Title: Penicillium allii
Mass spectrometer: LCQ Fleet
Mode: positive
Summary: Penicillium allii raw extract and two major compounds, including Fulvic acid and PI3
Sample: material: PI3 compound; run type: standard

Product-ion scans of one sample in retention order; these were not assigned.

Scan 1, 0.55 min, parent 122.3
58.8:4 59.9:5 78.9:10 80.7:31 88.9:3 89.9:15 93.8:5 94.9:5 101.9:80 103.9:45 105.0:30 109.9:17 110.6:100 111.5:3 119.5:3 122.0:20

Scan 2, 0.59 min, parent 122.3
78.8:6 80.8:13 90.0:8 93.8:2 95.0:4 101.8:100 103.2:3 103.8:18 104.9:10 110.0:21 110.8:88 122.0:7

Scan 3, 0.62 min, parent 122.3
58.8:4 78.9:8 79.7:3 80.8:30 88.9:4 89.9:17 93.8:4 94.9:12 101.9:100 103.0:4 103.9:44 104.9:33 110.1:49 110.7:89 112.0:3 122.0:28

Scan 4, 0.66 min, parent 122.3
59.9:4 78.8:8 80.8:12 89.9:7 93.9:3 94.9:4 101.8:80 103.9:24 104.9:12 109.9:22 110.7:100 122.0:14

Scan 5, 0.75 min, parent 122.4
79.0:2 80.8:5 94.9:3 101.9:86 103.9:11 104.8:6 110.1:17 110.7:100 122.1:4

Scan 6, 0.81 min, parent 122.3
78.9:13 80.8:18 90.0:15 94.0:5 94.9:5 101.9:68 104.0:35 104.9:15 109.6:11 110.7:100 119.3:2 122.1:10

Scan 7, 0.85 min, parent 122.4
78.9:2 80.8:6 89.9:4 94.8:3 101.8:79 104.0:11 105.0:5 109.9:13 110.7:100

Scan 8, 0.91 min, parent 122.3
59.7:3 78.9:10 80.7:32 87.9:2 89.9:11 94.0:3 94.9:7 101.9:77 104.0:39 104.9:16 109.6:6 110.7:100 122.0:12

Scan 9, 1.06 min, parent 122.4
90.0:2 101.9:97 103.9:6 104.9:3 110.2:33 110.8:100 122.1:4

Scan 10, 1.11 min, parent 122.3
78.9:6 80.8:43 89.0:6 90.0:10 94.9:4 101.9:100 103.9:64 104.9:16 108.9:3 110.0:28 110.7:90 119.7:3 122.0:25

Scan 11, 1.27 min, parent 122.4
78.9:3 80.8:12 89.9:4 94.9:4 101.9:99 104.0:14 104.9:8 110.0:22 110.7:100 119.4:2 122.0:6

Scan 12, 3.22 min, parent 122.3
78.9:6 80.8:14 89.9:3 94.0:4 95.0:3 101.9:74 103.9:18 104.9:11 110.6:100 111.8:2 121.9:10

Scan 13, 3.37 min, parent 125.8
58.9:3 69.8:4 82.9:3 84.0:7 84.8:100 96.9:6 99.0:4 106.9:13 107.9:15 108.9:13 113.6:6 114.3:4 122.9:2

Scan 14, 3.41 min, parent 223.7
121.0:2 149.0:6 153.0:3 161.9:5 163.1:4 165.1:5 167.1:5 177.0:100 178.1:6 181.1:4 181.9:12 183.0:47 187.0:2 195.1:8 200.1:4 201.0:46 205.1:36 206.2:15 207.1:5 209.1:5 211.1:3

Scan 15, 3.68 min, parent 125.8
58.8:4 69.8:3 84.2:12 84.8:100 96.8:4 98.1:2 98.9:3 106.9:7 107.9:11 108.9:15 114.1:10

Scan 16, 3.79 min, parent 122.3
58.9:4 59.8:2 78.8:17 80.8:43 87.9:3 89.9:17 94.0:5 94.9:4 100.8:3 101.9:85 103.9:54 104.9:29 107.1:2 109.9:23 110.7:100 111.7:3 117.1:3 119.2:2 122.0:22

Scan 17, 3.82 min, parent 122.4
78.9:2 80.8:8 89.9:3 94.9:3 101.9:90 103.9:10 104.9:6 109.9:15 110.7:100

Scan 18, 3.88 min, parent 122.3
78.9:8 80.8:20 87.8:3 89.9:4 93.9:4 94.9:4 101.9:88 103.9:18 104.9:10 110.0:29 110.7:100 118.7:2 122.0:10

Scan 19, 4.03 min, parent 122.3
78.9:8 80.8:15 89.9:4 94.0:3 94.9:6 101.9:64 103.9:17 104.9:14 109.6:11 110.7:100 118.7:2 122.0:9

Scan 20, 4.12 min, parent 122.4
78.8:3 80.8:10 90.0:4 94.0:2 95.0:5 101.9:100 103.9:13 104.9:7 110.1:27 110.8:91 119.5:3

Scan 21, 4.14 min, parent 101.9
81.5:3 90.3:100 99.2:85

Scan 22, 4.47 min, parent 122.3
78.9:5 80.8:15 90.0:4 93.9:5 94.8:5 101.8:63 103.9:21 104.9:12 106.9:2 110.6:100 122.0:12

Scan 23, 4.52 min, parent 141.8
97.8:58 113.8:100 131.8:3

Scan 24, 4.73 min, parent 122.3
78.9:8 80.7:22 89.9:6 93.9:4 95.0:2 101.9:83 104.0:29 104.9:15 105.8:3 109.9:9 110.7:100 122.0:17

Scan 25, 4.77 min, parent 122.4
78.9:2 80.7:9 90.0:3 94.9:2 101.8:89 103.9:6 104.9:4 109.9:17 110.7:100 122.1:7

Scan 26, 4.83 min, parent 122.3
78.9:4 80.8:12 90.0:4 95.0:4 101.9:71 103.9:15 104.9:9 110.6:100 122.0:11

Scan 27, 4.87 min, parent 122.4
78.9:3 80.8:12 89.8:5 94.0:3 94.9:4 101.9:100 104.0:12 105.0:11 109.9:20 110.6:100 122.0:7

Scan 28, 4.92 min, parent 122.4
80.8:9 90.0:3 94.9:3 101.9:78 103.9:10 104.9:63 110.0:20 110.8:100 122.1:8

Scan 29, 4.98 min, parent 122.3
78.9:6 80.8:25 89.9:5 93.8:3 95.0:4 101.8:82 104.0:23 104.9:100 108.1:2 110.1:41 110.8:90 122.0:16

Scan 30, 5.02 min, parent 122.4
80.8:6 90.0:2 94.9:3 101.9:88 103.9:5 104.9:10 110.0:19 110.7:100 122.1:6
